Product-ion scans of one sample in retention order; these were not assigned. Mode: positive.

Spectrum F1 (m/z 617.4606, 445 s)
105.070 = 0.006
114.113 = 0.007
133.102 = 0.006
173.134 = 0.006
193.131 = 0.006
221.116 = 0.007
263.233 = 0.006
294.174 = 0.006
301.186 = 0.006
317.176 = 0.012
329.869 = 0.007
335.184 = 0.007
389.366 = 0.007
413.356 = 0.006
457.180 = 0.006
564.283 = 0.009
569.168 = 0.007
597.724 = 0.006
614.401 = 0.006
614.550 = 0.006
615.419 = 0.016
617.461 = 1.000

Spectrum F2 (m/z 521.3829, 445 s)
89.012 = 0.083
109.099 = 0.096
121.099 = 0.079
123.081 = 0.091
138.099 = 0.083
165.126 = 0.085
191.078 = 0.106
198.078 = 0.083
225.046 = 0.089
239.126 = 0.085
255.151 = 0.083
261.129 = 0.083
269.152 = 0.124
301.148 = 0.083
329.176 = 0.094
365.279 = 0.102
423.317 = 0.087
481.320 = 0.081
507.407 = 0.089
519.367 = 0.270
519.432 = 0.136
521.380 = 1.000

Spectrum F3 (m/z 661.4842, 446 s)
157.092 = 0.045
160.159 = 0.044
183.066 = 0.040
305.169 = 0.051
335.189 = 0.042
348.708 = 0.040
361.231 = 0.066
385.242 = 0.049
409.188 = 0.071
417.218 = 0.041
477.310 = 0.053
491.292 = 0.042
505.346 = 0.066
521.337 = 0.044
545.329 = 0.040
597.411 = 0.076
619.388 = 0.039
631.049 = 0.046
658.433 = 0.046
658.446 = 0.045
659.449 = 0.144
661.483 = 1.000

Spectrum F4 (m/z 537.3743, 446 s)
119.085 = 0.053
133.109 = 0.068
147.117 = 0.065
161.096 = 0.050
163.111 = 0.053
165.096 = 0.050
185.130 = 0.058
200.208 = 0.076
209.070 = 0.050
211.053 = 0.062
224.095 = 0.053
239.130 = 0.066
267.302 = 0.060
281.138 = 0.094
313.280 = 0.115
322.243 = 0.050
379.224 = 0.054
512.391 = 0.052
516.373 = 0.058
534.780 = 0.053
535.354 = 0.135
537.377 = 1.000

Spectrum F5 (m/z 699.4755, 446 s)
151.074 = 0.041
242.205 = 0.041
337.096 = 0.050
362.260 = 0.039
401.231 = 0.142
402.232 = 0.043
403.236 = 0.046
473.331 = 0.041
529.272 = 0.040
633.412 = 0.042
633.460 = 0.047
635.429 = 0.045
643.424 = 0.045
661.866 = 0.041
695.477 = 0.055
696.446 = 0.076
696.468 = 0.054
696.485 = 0.040
697.394 = 0.097
697.450 = 0.146
697.489 = 0.106
699.477 = 1.000

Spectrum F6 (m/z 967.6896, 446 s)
109.068 = 0.076
247.063 = 0.066
267.130 = 0.069
275.194 = 0.067
276.205 = 0.071
299.171 = 0.066
320.354 = 0.066
355.165 = 0.074
367.147 = 0.067
461.356 = 0.072
470.308 = 0.071
475.344 = 0.088
502.363 = 0.069
513.346 = 0.069
530.297 = 0.121
537.386 = 0.086
559.424 = 0.083
619.489 = 0.066
676.050 = 0.066
964.681 = 0.090
965.668 = 0.318
967.691 = 1.000

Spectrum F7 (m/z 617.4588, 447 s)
133.114 = 0.025
221.161 = 0.019
251.126 = 0.023
280.311 = 0.019
292.175 = 0.018
305.105 = 0.023
317.174 = 0.101
318.178 = 0.028
319.191 = 0.027
322.235 = 0.019
402.298 = 0.020
431.856 = 0.021
454.709 = 0.019
461.283 = 0.029
469.386 = 0.019
475.332 = 0.030
482.730 = 0.020
500.777 = 0.018
505.018 = 0.019
566.723 = 0.020
615.421 = 0.053
617.462 = 1.000

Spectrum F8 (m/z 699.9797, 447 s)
175.163 = 0.053
177.163 = 0.056
222.218 = 0.054
226.955 = 0.092
280.141 = 0.059
294.003 = 0.054
329.180 = 0.053
389.225 = 0.095
401.232 = 0.248
403.228 = 0.077
420.250 = 0.052
427.259 = 0.104
430.921 = 0.071
445.232 = 0.134
571.462 = 0.054
583.378 = 0.060
696.460 = 0.178
696.492 = 0.079
697.458 = 0.178
697.494 = 0.118
698.449 = 0.090
699.978 = 1.000

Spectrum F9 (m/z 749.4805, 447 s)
68.046 = 0.102
107.052 = 0.093
141.125 = 0.103
154.095 = 0.107
181.083 = 0.123
261.190 = 0.177
267.158 = 0.096
305.800 = 0.102
401.242 = 0.117
421.249 = 0.096
431.285 = 0.145
437.203 = 0.114
493.243 = 0.158
505.343 = 0.109
510.381 = 0.095
605.479 = 0.096
647.473 = 0.123
687.498 = 0.130
689.471 = 0.137
690.484 = 0.110
746.503 = 0.231
749.478 = 1.000

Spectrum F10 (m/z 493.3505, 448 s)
105.074 = 0.100
111.085 = 0.087
119.055 = 0.124
119.085 = 0.115
140.985 = 0.107
153.998 = 0.087
156.981 = 0.100
181.085 = 0.244
189.093 = 0.087
237.120 = 0.094
263.128 = 0.096
313.279 = 0.107
343.172 = 0.100
355.281 = 0.087
403.164 = 0.113
405.355 = 0.085
449.226 = 0.089
453.349 = 0.486
454.342 = 0.091
455.094 = 0.087
489.301 = 0.096
493.353 = 1.000

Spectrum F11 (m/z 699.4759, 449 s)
215.094 = 0.038
226.948 = 0.089
227.126 = 0.040
258.245 = 0.042
339.278 = 0.038
401.227 = 0.110
415.283 = 0.047
427.242 = 0.047
445.235 = 0.066
446.255 = 0.045
449.336 = 0.045
483.362 = 0.041
514.297 = 0.039
633.406 = 0.041
642.393 = 0.038
689.544 = 0.039
695.471 = 0.046
696.399 = 0.041
696.464 = 0.065
697.471 = 0.134
697.547 = 0.041
699.475 = 1.000

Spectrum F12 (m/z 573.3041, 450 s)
121.037 = 0.131
133.101 = 0.146
135.054 = 0.134
135.080 = 0.131
142.945 = 0.157
161.096 = 0.149
233.121 = 0.230
249.114 = 0.169
259.091 = 0.140
267.129 = 0.143
290.119 = 0.131
291.118 = 0.146
305.146 = 0.149
315.172 = 0.134
345.211 = 0.152
431.133 = 0.146
431.319 = 0.149
431.889 = 0.160
453.348 = 0.230
493.366 = 0.143
571.418 = 0.155
573.302 = 1.000

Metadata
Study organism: Homo sapiens
Mass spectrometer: maXis
Preparation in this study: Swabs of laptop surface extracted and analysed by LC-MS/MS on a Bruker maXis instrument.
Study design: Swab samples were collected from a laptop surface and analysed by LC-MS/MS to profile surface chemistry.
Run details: setting: laptop surface; material: laptop surface swab
Dataset: laptop v3
